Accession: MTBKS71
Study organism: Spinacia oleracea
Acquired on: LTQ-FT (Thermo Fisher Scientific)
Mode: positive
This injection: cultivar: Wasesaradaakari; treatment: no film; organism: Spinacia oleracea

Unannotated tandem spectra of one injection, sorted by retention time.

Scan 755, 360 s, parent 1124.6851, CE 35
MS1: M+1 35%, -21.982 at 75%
1066.5911(999) 1065.5999(957) 1106.6227(248) 1105.5737(218) 995.5258(98) 994.5764(87) 1038.6438(58) 1067.5674(50) 1037.5613(48) 863.4385(46)

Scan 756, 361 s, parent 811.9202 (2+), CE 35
736.7787(999) 680.4013(988) 737.4623(419) 1165.5056(267) 666.2371(199) 722.7328(183) 788.2567(159) 793.6157(149) 1222.4949(124) 666.8389(119)

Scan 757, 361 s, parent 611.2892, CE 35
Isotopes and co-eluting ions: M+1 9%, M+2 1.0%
449.2101(999) 398.2280(728) 448.1824(403) 397.2277(334) 578.2709(242) 450.1528(170) 195.1436(134) 399.2081(125) 437.2040(107) 366.2670(103)

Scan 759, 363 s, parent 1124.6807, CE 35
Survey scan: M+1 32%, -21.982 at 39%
1066.5601(999) 1065.5750(987) 1106.5574(250) 1105.5605(234) 994.5389(82) 995.5691(74) 1038.5182(56) 1037.5291(49) 863.4338(42) 1096.5747(36)

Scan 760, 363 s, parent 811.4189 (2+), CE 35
736.5934(999) 680.0385(699) 737.4334(188) 1164.4781(178) 788.0107(163) 722.6539(161) 1165.4701(161) 666.5821(142) 680.9879(121) 665.8069(119)

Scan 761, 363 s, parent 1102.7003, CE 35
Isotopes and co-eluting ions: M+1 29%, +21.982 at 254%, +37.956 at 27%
666.2831(999) 665.2512(618) 1084.4502(285) 648.3283(271) 647.2777(241) 486.3729(237) 1044.4380(194) 485.3162(156) 893.2965(155) 892.2014(102)

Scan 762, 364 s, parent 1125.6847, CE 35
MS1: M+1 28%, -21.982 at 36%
1067.5422(999) 1066.5566(421) 1107.6050(276) 1106.5963(82) 996.5308(72) 1068.6427(52) 1039.7197(43) 995.5601(36) 1065.5546(36) 1038.8552(35)

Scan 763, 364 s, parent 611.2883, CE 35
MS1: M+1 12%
449.2235(999) 398.2310(693) 448.2262(394) 397.2259(297) 578.2061(259) 450.2184(173) 399.2354(130) 195.1024(129) 366.2575(115) 437.1719(91)

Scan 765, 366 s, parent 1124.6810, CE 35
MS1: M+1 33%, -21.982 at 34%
1066.5449(999) 1065.5254(944) 1105.5703(259) 1106.6208(251) 994.5710(77) 995.5557(75) 1038.5823(61) 1037.5859(59) 1067.6434(46) 863.4148(45)

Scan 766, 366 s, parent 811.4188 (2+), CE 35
736.5738(999) 680.0715(686) 666.1157(235) 1164.4613(200) 722.6530(170) 737.4389(146) 1165.4637(137) 680.9861(121) 788.5646(119) 1221.5337(99)

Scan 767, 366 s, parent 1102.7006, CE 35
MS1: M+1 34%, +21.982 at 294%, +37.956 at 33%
666.2874(999) 665.2223(707) 1084.4486(472) 648.2590(303) 647.2664(272) 485.2868(238) 1044.6321(234) 486.2495(205) 608.3251(145) 1043.9739(124)

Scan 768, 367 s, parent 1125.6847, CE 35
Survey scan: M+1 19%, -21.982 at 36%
1067.5629(999) 1107.4984(302) 1066.5671(173) 996.5641(72) 1039.7473(53) 1097.6208(45) 1068.5957(42) 865.4266(28) 995.6080(27) 950.6049(22)
